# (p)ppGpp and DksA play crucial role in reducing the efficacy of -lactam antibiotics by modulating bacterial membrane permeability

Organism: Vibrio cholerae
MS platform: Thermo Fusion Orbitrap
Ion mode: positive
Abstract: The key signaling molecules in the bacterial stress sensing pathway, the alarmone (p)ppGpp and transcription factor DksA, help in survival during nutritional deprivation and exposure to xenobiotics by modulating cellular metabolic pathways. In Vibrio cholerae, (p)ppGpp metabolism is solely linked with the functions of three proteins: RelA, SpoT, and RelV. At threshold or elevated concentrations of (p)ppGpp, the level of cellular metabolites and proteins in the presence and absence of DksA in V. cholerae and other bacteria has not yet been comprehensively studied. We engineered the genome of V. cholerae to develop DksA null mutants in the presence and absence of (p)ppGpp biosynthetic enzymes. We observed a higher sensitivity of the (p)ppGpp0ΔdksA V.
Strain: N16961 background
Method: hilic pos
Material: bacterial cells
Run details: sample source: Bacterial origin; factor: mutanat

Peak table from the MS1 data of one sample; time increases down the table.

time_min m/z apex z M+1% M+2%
1.55 466.5846 9.2e3 - - -
1.55 618.4442 8.9e3 - - -
1.55 437.6423 8.8e3 - - -
1.55 580.4068 8.7e3 - - -
1.55 692.3770 8.0e3 - - -
1.55 616.4471 7.9e3 - - -
1.55 528.5375 7.9e3 - - -
1.55 495.6008 7.8e3 - - -
1.58 296.1354 4.0e4 - - -
1.58 189.0524 3.3e4 - - -
1.58 410.6233 2.8e4 - - -
1.58 234.9172 2.7e4 - - -
1.58 412.6206 2.4e4 - - -
1.58 124.0524 2.4e4 - - -
1.58 470.5790 2.3e4 - - -
1.58 138.9384 2.0e4 - - -
1.58 299.1984 1.4e4 - - -
1.58 560.4857 1.4e4 - - -
1.58 392.6519 1.2e4 - - -
1.58 217.1660 9.1e3 - - -
1.58 456.6025 7.1e3 - - -
1.58 246.8400 7.1e3 - - -
1.58 220.9016 6.5e3 - - -
1.61 69.0449 3.3e4 - - -
1.61 313.2139 2.6e4 1 21 -
1.61 246.7840 2.0e4 - - -
1.61 244.7869 1.9e4 - - -
1.61 139.9148 1.6e4 - - -
1.61 544.5115 1.5e4 - - -
1.61 398.2416 1.5e4 - - -
1.61 295.2129 1.3e4 - - -
1.61 472.5764 1.3e4 - - -
1.61 361.7124 1.3e4 - - -
1.61 488.5505 1.2e4 - - -
1.61 546.5090 1.1e4 - - -
1.61 269.1263 9.4e3 - - -
1.61 482.5587 9.1e3 - - -
1.61 289.2235 8.6e3 - - -
1.61 345.7385 8.5e3 - - -
1.61 142.0863 8.0e3 - - -
